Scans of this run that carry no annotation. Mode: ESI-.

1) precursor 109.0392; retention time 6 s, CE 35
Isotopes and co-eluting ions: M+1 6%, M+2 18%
56.1300	78
58.3106	77
61.9868	99
62.1189	73
73.1121	88
80.5200	80
82.1563	100

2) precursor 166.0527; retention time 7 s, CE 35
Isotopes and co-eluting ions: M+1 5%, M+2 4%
79.9558	36
80.9636	3
166.0528	100

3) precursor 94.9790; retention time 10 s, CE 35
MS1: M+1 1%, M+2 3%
76.9685	100
94.9790	76

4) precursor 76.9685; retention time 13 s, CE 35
59.9659	1
76.9685	100

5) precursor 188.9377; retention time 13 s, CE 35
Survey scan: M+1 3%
56.9943	63
57.0419	3
59.9838	14
66.9593	3
80.0102	11
114.9632	31
162.9579	6
188.9379	100

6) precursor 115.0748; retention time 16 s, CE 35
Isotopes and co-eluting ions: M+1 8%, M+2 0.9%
50.0402	4
50.9458	5
59.0120	4
67.9173	5
71.0123	17
71.0486	16
115.0747	100

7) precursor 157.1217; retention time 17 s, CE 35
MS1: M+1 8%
113.0590	9
130.0393	2
157.1218	100

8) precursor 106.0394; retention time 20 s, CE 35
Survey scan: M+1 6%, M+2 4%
64.0176	8
65.0130	17
88.9787	4
106.0395	100

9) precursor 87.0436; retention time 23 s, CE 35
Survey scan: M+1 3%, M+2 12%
51.7005	4
51.7414	5
68.1993	5
87.0436	100

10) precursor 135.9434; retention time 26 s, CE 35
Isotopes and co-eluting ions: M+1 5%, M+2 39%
109.9404	100
135.9433	49

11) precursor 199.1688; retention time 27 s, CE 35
128.9951	7
135.0434	5
139.0071	5
199.1687	100

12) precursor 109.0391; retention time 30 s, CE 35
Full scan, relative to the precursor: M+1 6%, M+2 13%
54.4836	70
56.7084	76
62.3382	82
65.0607	100
80.8520	85
93.0457	82

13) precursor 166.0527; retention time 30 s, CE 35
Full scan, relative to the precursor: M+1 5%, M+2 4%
79.9557	37
80.9635	3
166.0527	100

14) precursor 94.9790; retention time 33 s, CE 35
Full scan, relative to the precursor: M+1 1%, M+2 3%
76.9685	100
94.9790	76

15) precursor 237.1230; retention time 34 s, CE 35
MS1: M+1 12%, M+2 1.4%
71.9841	2
98.9606	2
118.9772	2
193.1328	18
202.8202	2
237.1235	100

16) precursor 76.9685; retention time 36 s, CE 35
75.9606	7
76.9685	100

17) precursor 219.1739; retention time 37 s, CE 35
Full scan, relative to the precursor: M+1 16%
51.9083	1
95.9686	1
219.1741	100

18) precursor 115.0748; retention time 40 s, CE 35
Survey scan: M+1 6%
52.0529	4
71.0123	20
71.0487	15
115.0747	100

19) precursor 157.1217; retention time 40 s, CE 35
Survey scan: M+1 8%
113.0590	9
148.8197	3
157.1218	100

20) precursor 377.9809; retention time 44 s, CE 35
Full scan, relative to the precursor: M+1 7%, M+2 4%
79.9562	4
91.0399	3
166.0529	100
214.1266	4

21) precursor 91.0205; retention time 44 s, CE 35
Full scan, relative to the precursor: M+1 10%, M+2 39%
74.9892	100
75.9607	16
78.9508	3
82.9765	3
91.0204	25

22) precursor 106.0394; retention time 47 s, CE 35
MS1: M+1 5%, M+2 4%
64.0177	10
65.0129	13
106.0394	100

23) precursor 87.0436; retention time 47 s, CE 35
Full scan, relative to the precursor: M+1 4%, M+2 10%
51.7475	5
63.3901	5
64.2367	5
66.8690	5
69.8307	5
73.9649	5
87.0435	100

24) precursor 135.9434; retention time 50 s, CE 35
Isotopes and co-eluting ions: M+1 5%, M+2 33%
64.0492	4
109.0391	5
109.9404	100
135.9434	75

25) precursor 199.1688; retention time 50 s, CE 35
52.9891	5
78.9333	4
128.9952	14
137.0948	6
155.1072	6
155.1424	5
199.1691	100

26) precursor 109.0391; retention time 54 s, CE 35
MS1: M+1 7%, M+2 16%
57.3029	86
60.8949	76
61.7999	80
62.5253	91
62.7128	78
82.7859	85
83.0490	90
88.7505	90
91.1871	100
93.4391	88
96.3167	99

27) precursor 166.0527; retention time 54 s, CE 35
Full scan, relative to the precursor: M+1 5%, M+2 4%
79.9558	37
80.9636	3
166.0528	100

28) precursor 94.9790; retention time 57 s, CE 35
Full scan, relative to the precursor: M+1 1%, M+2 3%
76.9685	100
94.9790	72

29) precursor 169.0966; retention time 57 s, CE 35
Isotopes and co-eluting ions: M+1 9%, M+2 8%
71.0123	7
81.9518	2
87.8906	2
91.0707	2
125.0953	4
169.0967	100

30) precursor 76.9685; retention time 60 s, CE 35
59.9658	1
76.9685	100

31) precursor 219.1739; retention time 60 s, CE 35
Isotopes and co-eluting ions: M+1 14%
79.9409	1
80.9645	1
219.1740	100

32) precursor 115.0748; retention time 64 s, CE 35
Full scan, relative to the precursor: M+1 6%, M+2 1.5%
59.9731	4
71.0122	23
71.0486	20
115.0749	100

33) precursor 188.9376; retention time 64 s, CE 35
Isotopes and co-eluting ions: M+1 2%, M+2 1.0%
56.9943	67
59.9837	12
65.8840	3
80.0102	8
81.0007	3
82.0618	3
114.9633	28
162.9585	4
188.9376	100

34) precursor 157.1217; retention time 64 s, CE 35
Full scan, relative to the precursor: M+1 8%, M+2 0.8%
113.0590	7
130.0397	3
145.9201	3
157.1219	100

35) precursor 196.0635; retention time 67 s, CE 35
79.9558	20
108.1169	11
146.0562	9
152.0378	10
162.1534	12
173.9509	12
196.0628	100

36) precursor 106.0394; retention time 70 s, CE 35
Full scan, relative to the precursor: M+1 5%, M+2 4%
58.9867	2
62.0913	3
64.0176	7
65.0130	13
106.0395	100

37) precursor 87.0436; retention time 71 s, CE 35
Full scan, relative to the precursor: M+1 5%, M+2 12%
50.9534	3
52.7631	4
63.1340	5
66.1965	4
79.6676	4
79.8853	5
87.0435	100

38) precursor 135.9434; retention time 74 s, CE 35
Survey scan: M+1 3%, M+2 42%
109.9405	100
118.9177	4
135.9435	65

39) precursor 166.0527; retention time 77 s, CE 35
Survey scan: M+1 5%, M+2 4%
79.9558	37
80.9636	3
166.0528	100

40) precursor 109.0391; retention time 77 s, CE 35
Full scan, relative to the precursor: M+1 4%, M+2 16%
57.7503	79
62.3705	75
64.2865	80
96.1609	88
103.9798	88
105.4954	100

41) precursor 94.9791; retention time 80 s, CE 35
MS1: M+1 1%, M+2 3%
76.9685	100
94.9790	70

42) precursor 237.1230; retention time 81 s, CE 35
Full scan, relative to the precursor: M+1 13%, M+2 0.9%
183.1419	2
193.1333	16
237.1233	100

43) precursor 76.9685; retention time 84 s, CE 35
59.9659	1
76.9685	100

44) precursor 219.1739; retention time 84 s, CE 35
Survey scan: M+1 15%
67.0526	1
75.1104	1
219.1741	100

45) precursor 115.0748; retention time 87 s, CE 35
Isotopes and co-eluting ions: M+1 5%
69.9636	5
71.0122	24
71.0486	20
115.0748	100

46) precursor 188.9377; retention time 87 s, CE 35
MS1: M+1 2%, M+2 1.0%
53.8984	3
56.9943	67
59.9838	14
80.0101	5
114.9631	23
162.9576	6
184.8256	4
188.9378	100

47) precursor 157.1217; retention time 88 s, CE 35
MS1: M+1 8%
113.0594	12
157.1218	100

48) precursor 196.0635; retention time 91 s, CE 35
79.9557	18
103.0445	14
164.9103	14
196.0632	100

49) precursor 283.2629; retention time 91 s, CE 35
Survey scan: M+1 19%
283.1978	1
283.2628	100
283.3288	1

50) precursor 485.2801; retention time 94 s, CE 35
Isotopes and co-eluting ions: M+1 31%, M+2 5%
53.9184	1
53.9213	5
469.2497	1
485.2802	100

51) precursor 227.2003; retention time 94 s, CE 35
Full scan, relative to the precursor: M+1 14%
227.2005	100

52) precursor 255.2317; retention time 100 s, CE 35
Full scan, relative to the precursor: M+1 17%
255.2317	100

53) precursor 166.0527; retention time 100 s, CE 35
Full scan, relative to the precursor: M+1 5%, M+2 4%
79.9558	37
80.9636	3
166.0528	100

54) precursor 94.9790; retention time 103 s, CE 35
76.9685	100
94.9790	65

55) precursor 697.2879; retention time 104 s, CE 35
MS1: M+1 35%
60.9916	100
78.9575	5
255.2320	7
279.2321	12
281.2480	3
297.1248	5
367.1643	3

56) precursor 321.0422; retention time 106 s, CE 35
58.0283	20
79.9558	53
80.9638	26
119.0485	26
121.0281	45
122.0315	46
136.0467	20
242.0890	100
278.2479	32
289.6965	13

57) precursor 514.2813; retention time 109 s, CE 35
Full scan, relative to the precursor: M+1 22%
57.1438	5
142.0733	1
182.0088	1
514.2818	100

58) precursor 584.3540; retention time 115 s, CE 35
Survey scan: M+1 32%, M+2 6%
78.9575	37
96.9681	6
110.9837	4
111.9550	5
124.9993	25
152.9941	66
163.0150	4
171.0052	3
179.0102	4
180.0178	12
283.2629	100
437.2652	7
463.2808	4
492.3072	5

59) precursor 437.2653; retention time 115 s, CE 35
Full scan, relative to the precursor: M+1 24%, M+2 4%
78.9575	30
152.9942	100

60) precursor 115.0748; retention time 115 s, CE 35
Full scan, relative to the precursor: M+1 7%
71.0124	3
71.0487	1
115.0748	100

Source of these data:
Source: Mus musculus
Mass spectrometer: Thermo Q Exactive Orbitrap
Study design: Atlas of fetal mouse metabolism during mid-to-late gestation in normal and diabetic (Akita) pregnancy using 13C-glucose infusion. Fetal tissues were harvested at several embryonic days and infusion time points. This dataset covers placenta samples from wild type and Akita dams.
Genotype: Akita (diabetic dam)
Method: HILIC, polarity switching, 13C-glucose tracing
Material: placenta
Run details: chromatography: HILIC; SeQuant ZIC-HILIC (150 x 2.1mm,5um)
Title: Atlas of fetal metabolism during mid-to-late gestation and diabetic pregnancy. Dynamic Labelling experiment.
